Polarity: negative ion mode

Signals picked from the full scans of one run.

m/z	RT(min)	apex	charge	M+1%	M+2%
162.891	0.07	9.1e0	-	-	-
190.930	0.08	2.2e1	-	-	-
134.989	0.09	1.5e1	-	-	-
146.938	0.14	1.7e1	-	-	-
160.889	0.14	1.1e1	-	-	-
174.877	0.14	1.0e1	-	-	-
178.981	0.17	9.1e0	-	-	-
134.987	0.19	1.2e1	-	-	-
162.896	0.19	8.2e0	-	-	-
102.951	0.19	2.0e1	1	14	-
134.982	0.26	8.1e0	-	-	-
103.920	0.29	1.2e1	-	-	-
145.937	0.31	9.1e0	-	-	-
116.929	0.39	2.1e1	-	-	-
183.016	0.43	1.6e1	-	-	-
173.871	0.44	1.3e1	-	-	-
137.008	0.50	4.9e1	-	-	-
145.931	0.53	9.1e0	-	-	-
173.868	0.56	1.7e1	-	-	-
103.916	0.58	1.0e1	-	-	-
162.978	0.61	1.2e1	-	-	-
352.845	0.61	9.1e0	-	-	-
218.873	0.62	1.6e1	-	-	-
183.013	0.62	1.5e1	-	-	-
103.918	0.64	1.0e1	-	-	-
118.993	0.67	1.1e1	-	-	-
116.926	0.68	1.5e1	-	-	-
116.987	0.71	5.1e1	-	-	-
387.937	0.72	5.9e1	-	-	-
763.812	0.72	2.8e1	-	-	-
549.848	0.72	2.6e1	-	-	-
770.793	0.72	1.9e1	-	-	-
531.871	0.72	1.3e1	-	-	-
631.869	0.73	5.0e1	-	-	-
633.863	0.73	4.8e1	-	-	-
115.988	0.73	4.6e1	-	-	-
776.799	0.73	4.1e1	-	-	-
634.855	0.73	3.3e1	-	-	-
761.834	0.73	3.3e1	-	-	-
118.964	0.73	3.1e1	-	-	-
747.844	0.73	3.0e1	-	-	-
650.825	0.73	2.8e1	-	-	-
542.859	0.73	2.5e1	-	-	-
764.791	0.73	1.9e1	-	-	-
988.794	0.73	1.4e1	-	-	-
200.972	0.74	1.2e1	-	-	-
175.963	0.74	1.7e1	-	-	-
190.927	0.76	6.9e1	-	-	-
110.944	0.76	3.8e1	-	-	-
215.043	0.77	8.1e1	-	-	-
196.947	0.78	8.2e1	-	-	-
214.919	0.78	6.7e1	-	-	-
129.964	0.79	7.1e1	-	-	-
1448.263	0.79	6.1e1	-	-	-
624.703	0.81	8.6e1	-	-	-
336.818	0.85	6.8e1	-	-	-
404.104	0.85	6.8e1	-	-	-
128.033	0.87	8.8e1	-	-	-
107.993	0.87	6.5e1	-	-	-
259.020	0.88	8.8e1	-	-	-
102.055	0.88	7.6e1	-	-	-
152.992	0.88	1.9e1	-	-	-
639.671	0.89	4.7e1	-	-	-
337.831	0.89	9.1e0	-	-	-
129.023	0.90	2.6e1	-	-	-
752.958	0.90	1.8e1	-	-	-
989.985	0.90	1.0e1	-	-	-
478.135	0.90	7.3e1	-	-	-
153.997	0.90	2.9e1	-	-	-
261.072	0.91	1.5e1	-	-	-
165.905	0.92	3.8e1	-	-	-
513.117	0.92	3.5e1	-	-	-
117.018	0.92	2.9e1	-	-	-
195.908	0.93	3.9e1	-	-	-
549.047	0.93	3.3e1	-	-	-
211.899	0.93	3.1e1	-	-	-
469.780	0.93	1.9e1	-	-	-
535.034	0.94	8.1e1	-	-	-
323.028	0.94	4.8e1	-	-	-
839.902	0.94	2.7e1	-	-	-
371.792	0.94	2.2e1	-	-	-
207.048	0.96	7.2e1	-	-	-
146.044	0.97	8.9e1	-	-	-
948.131	0.97	6.7e1	-	-	-
161.043	0.97	6.6e1	-	-	-
132.027	0.97	6.1e1	-	-	-
119.035	0.97	5.1e1	-	-	-
1265.236	0.97	4.8e1	-	-	-
237.056	0.97	2.9e1	-	-	-
509.089	0.98	8.2e1	-	-	-
166.973	0.98	7.8e1	-	-	-
101.024	0.98	6.5e1	-	-	-
872.057	0.98	5.2e1	-	-	-
166.977	0.99	7.6e1	-	-	-
184.984	0.99	5.9e1	-	-	-
112.987	0.99	4.4e1	-	-	-
173.007	1.00	7.9e1	-	-	-
694.152	1.00	4.1e1	-	-	-
299.101	1.01	4.7e1	-	-	-
232.890	1.01	8.2e1	-	-	-
651.035	1.01	5.8e1	-	-	-
492.992	1.01	4.3e1	-	-	-
333.052	1.01	3.3e1	-	-	-
362.715	1.02	2.3e1	-	-	-
190.037	1.03	3.8e1	-	-	-
195.034	1.03	3.2e1	-	-	-
741.129	1.04	4.3e1	-	-	-
1062.111	1.05	3.7e1	-	-	-
695.861	1.05	3.4e1	-	-	-
693.873	1.06	8.5e1	-	-	-
938.025	1.06	6.7e1	-	-	-
137.010	1.06	4.3e1	-	-	-
983.952	1.06	3.8e1	-	-	-
524.975	1.06	2.6e1	-	-	-
631.955	1.07	5.3e1	-	-	-
459.983	1.07	3.2e1	-	-	-
1054.994	1.07	3.2e1	-	-	-
194.928	1.07	2.5e1	-	-	-
597.899	1.07	2.3e1	-	-	-
117.018	1.07	1.7e1	-	-	-
406.999	1.07	6.0e1	-	-	-
259.016	1.07	5.8e1	-	-	-
765.120	1.07	4.9e1	-	-	-
1056.905	1.07	4.7e1	1	43	-
602.997	1.07	4.2e1	-	-	-
1387.184	1.07	3.2e1	-	-	-
708.822	1.07	3.0e1	1	61	-
578.009	1.07	2.1e1	-	-	-
666.956	1.07	2.0e1	-	-	-
501.978	1.08	8.3e1	-	-	-
1100.106	1.08	6.5e1	-	-	-
595.902	1.08	6.1e1	-	-	-
1110.988	1.08	5.9e1	-	-	-
1307.034	1.08	5.2e1	1	124	-
948.149	1.08	4.7e1	-	-	-
649.986	1.08	4.7e1	-	-	-
1102.103	1.08	2.2e1	-	-	-
378.031	1.08	2.0e1	-	-	-
1311.023	1.08	1.7e1	-	-	-
997.944	1.09	2.9e1	-	-	-
720.005	1.09	2.8e1	-	-	-
560.943	1.09	2.3e1	-	-	-
422.641	1.09	2.0e1	-	-	-
1074.963	1.09	1.6e1	-	-	-
1004.948	1.09	1.6e1	-	-	-
878.950	1.09	1.1e1	-	-	-
323.030	1.10	6.4e1	-	-	-
189.004	1.10	6.3e1	-	-	-
620.021	1.10	5.2e1	-	-	-
869.039	1.10	4.7e1	-	-	-
870.999	1.10	2.5e1	-	-	-
1330.021	1.10	1.9e1	-	-	-
424.504	1.10	1.6e1	-	-	-
359.029	1.11	7.2e1	-	-	-
637.019	1.11	6.4e1	-	-	-
1111.989	1.11	2.8e1	-	-	-
678.091	1.11	1.6e1	-	-	-
360.028	1.12	6.7e1	-	-	-
677.096	1.12	5.8e1	-	-	-
259.014	1.12	5.7e1	-	-	-
272.996	1.12	4.2e1	-	-	-
574.911	1.12	2.4e1	-	-	-
248.850	1.12	4.4e1	-	-	-
679.108	1.12	2.6e1	-	-	-
365.033	1.12	2.6e1	-	-	-
782.216	1.12	1.3e1	-	-	-
605.192	1.13	4.5e1	-	-	-
1022.950	1.13	2.0e1	-	-	-
851.997	1.13	2.0e1	-	-	-
573.903	1.13	2.0e1	-	-	-
389.009	1.14	7.0e1	-	-	-
404.978	1.14	6.5e1	-	-	-
1097.008	1.14	6.3e1	-	-	-
786.899	1.14	4.1e1	-	-	-
401.952	1.14	3.6e1	-	-	-
310.952	1.14	2.8e1	-	-	-
621.031	1.14	1.8e1	-	-	-
389.014	1.15	8.1e1	-	-	-
638.011	1.15	7.4e1	-	-	-
1096.985	1.15	7.4e1	-	-	-
849.997	1.15	5.4e1	-	-	-
772.948	1.16	2.9e1	-	-	-
622.007	1.16	2.9e1	-	-	-
1033.897	1.16	2.7e1	-	-	-
113.026	1.16	2.3e1	-	-	-
129.018	1.17	1.6e1	-	-	-
1326.990	1.17	1.6e1	-	-	-
1204.256	1.18	2.3e1	-	-	-
574.896	1.18	2.0e1	-	-	-
645.174	1.18	1.5e1	-	-	-
1346.988	1.18	5.0e1	1	91	-
306.959	1.18	4.1e1	-	-	-
573.911	1.18	3.2e1	-	-	-
888.980	1.18	1.9e1	-	-	-
424.747	1.18	1.5e1	-	-	-
996.937	1.19	5.0e1	-	-	-
671.867	1.19	2.5e1	-	-	-
195.973	1.19	1.5e1	-	-	-
1457.947	1.19	1.2e1	-	-	-
1268.087	1.20	7.9e1	1	52	81
